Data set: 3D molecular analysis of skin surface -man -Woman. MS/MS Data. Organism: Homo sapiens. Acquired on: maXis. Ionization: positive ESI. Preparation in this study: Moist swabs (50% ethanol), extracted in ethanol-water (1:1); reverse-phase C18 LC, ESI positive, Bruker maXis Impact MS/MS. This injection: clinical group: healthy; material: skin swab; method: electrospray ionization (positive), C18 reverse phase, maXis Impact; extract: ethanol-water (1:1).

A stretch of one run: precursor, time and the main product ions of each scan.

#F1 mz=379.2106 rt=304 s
377.228; 100 / 324.186; 53 / 119.082; 50 / 263.118; 49 / 233.076; 48 / 317.211; 45 / 377.661; 45 / 335.112; 44 / 311.123; 43 / 376.702; 43 / 149.134; 42 / 321.166; 42 / 369.219; 42 / 134.089; 41 / 171.136; 41 / 343.208; 39 / 336.177; 38 / 212.943; 36 / 321.140; 36 / 127.119; 35 / 138.061; 35 / 362.239; 35

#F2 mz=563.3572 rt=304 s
561.337; 100 / 146.100; 50 / 267.982; 44 / 560.316; 43 / 517.950; 37 / 299.199; 36 / 251.126; 35 / 245.191; 35 / 219.106; 34 / 265.110; 33 / 271.086; 33 / 277.172; 33 / 337.123; 33 / 493.807; 33 / 221.114; 32 / 255.262; 32 / 405.288; 30 / 167.968; 29 / 421.258; 29 / 179.122; 28 / 391.247; 28 / 395.215; 28

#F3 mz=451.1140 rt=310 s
449.255; 100 / 430.256; 86 / 141.092; 75 / 285.158; 70 / 362.656; 64 / 375.082; 64 / 448.733; 62 / 137.095; 61 / 171.138; 59 / 213.036; 57 / 319.186; 54 / 349.200; 54 / 135.110; 53 / 181.080; 53 / 301.044; 50 / 411.670; 49 / 391.102; 47 / 446.506; 47 / 357.185; 46 / 276.163; 41 / 403.170; 38 / 337.167; 37

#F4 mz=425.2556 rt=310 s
423.222; 100 / 171.138; 55 / 162.053; 43 / 233.116; 42 / 299.895; 42 / 414.271; 42 / 133.084; 41 / 312.054; 41 / 172.136; 39 / 100.092; 34 / 177.109; 34 / 380.163; 34 / 394.063; 34 / 407.236; 34 / 333.097; 33 / 359.016; 33 / 348.160; 32 / 397.170; 32 / 154.126; 31 / 276.987; 30 / 391.291; 30 / 422.256; 29

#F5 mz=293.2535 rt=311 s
160.132; 100 / 101.982; 26 / 113.109; 24 / 161.056; 24 / 203.062; 24 / 219.165; 24 / 142.106; 23 / 143.035; 22 / 171.099; 22 / 161.139; 20 / 233.149; 19 / 273.211; 19 / 277.176; 18 / 87.982; 17 / 273.810; 17 / 291.191; 17 / 219.103; 15 / 275.194; 15 / 273.234; 14 / 247.209; 13 / 154.854; 12 / 211.980; 9

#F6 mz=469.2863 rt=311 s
467.251; 100 / 376.146; 88 / 295.185; 77 / 467.732; 76 / 467.295; 71 / 141.087; 68 / 99.043; 65 / 466.773; 65 / 342.258; 63 / 357.208; 62 / 458.282; 59 / 437.236; 58 / 221.138; 56 / 235.947; 56 / 283.993; 56 / 465.205; 55 / 467.341; 55 / 228.117; 54 / 407.100; 51 / 171.138; 50 / 163.035; 49 / 377.108; 49

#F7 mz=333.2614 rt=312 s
103.060; 100 / 235.190; 98 / 95.075; 93 / 245.139; 93 / 272.110; 87 / 151.073; 80 / 187.148; 75 / 213.103; 75 / 221.123; 72 / 331.092; 72 / 143.102; 70 / 131.090; 69 / 137.062; 69 / 133.100; 67 / 273.224; 67 / 280.142; 67 / 316.213; 66 / 331.215; 66 / 141.106; 64 / 175.906; 62 / 270.929; 62 / 233.104; 61

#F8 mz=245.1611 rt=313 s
226.128; 100 / 99.043; 73 / 199.108; 68 / 190.116; 66 / 243.164; 66 / 163.040; 64 / 226.257; 64 / 200.083; 21

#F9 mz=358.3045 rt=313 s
301.213; 100 / 317.683; 98 / 213.146; 91 / 316.046; 89 / 343.197; 82 / 356.274; 82 / 204.932; 80 / 264.922; 78 / 342.195; 76 / 351.054; 76 / 119.080; 75 / 355.325; 75 / 192.972; 73 / 226.218; 73 / 269.267; 73 / 275.138; 73 / 161.129; 71 / 241.212; 71 / 311.211; 71 / 233.152; 67 / 165.117; 65 / 229.065; 65

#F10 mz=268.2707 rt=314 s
129.051; 100 / 155.069; 100 / 156.044; 93 / 259.149; 92 / 236.091; 81 / 213.091; 78 / 266.297; 76 / 250.247; 71 / 229.209; 66 / 135.038; 53 / 250.155; 51 / 227.204; 46 / 246.249; 31 / 246.140; 15

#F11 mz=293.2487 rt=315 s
160.133; 100 / 161.137; 54 / 268.259; 33 / 221.087; 22 / 273.187; 21 / 231.130; 20 / 273.219; 20 / 270.981; 20 / 142.122; 19 / 140.109; 19 / 94.065; 18 / 139.109; 18 / 161.097; 18 / 275.204; 18 / 105.070; 18 / 209.127; 17 / 213.077; 17 / 235.162; 16 / 259.883; 16 / 158.102; 15 / 233.073; 15 / 291.186; 15

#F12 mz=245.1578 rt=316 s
245.154; 100 / 214.148; 63 / 205.206; 37 / 209.150; 36 / 192.141; 35 / 224.107; 35 / 109.105; 34 / 183.145; 34 / 183.097; 33 / 201.083; 31 / 130.012; 30 / 205.138; 29 / 243.055; 27 / 132.990; 25 / 214.103; 25 / 243.018; 25 / 243.136; 24 / 223.149; 23 / 227.123; 21 / 215.103; 15 / 216.852; 13
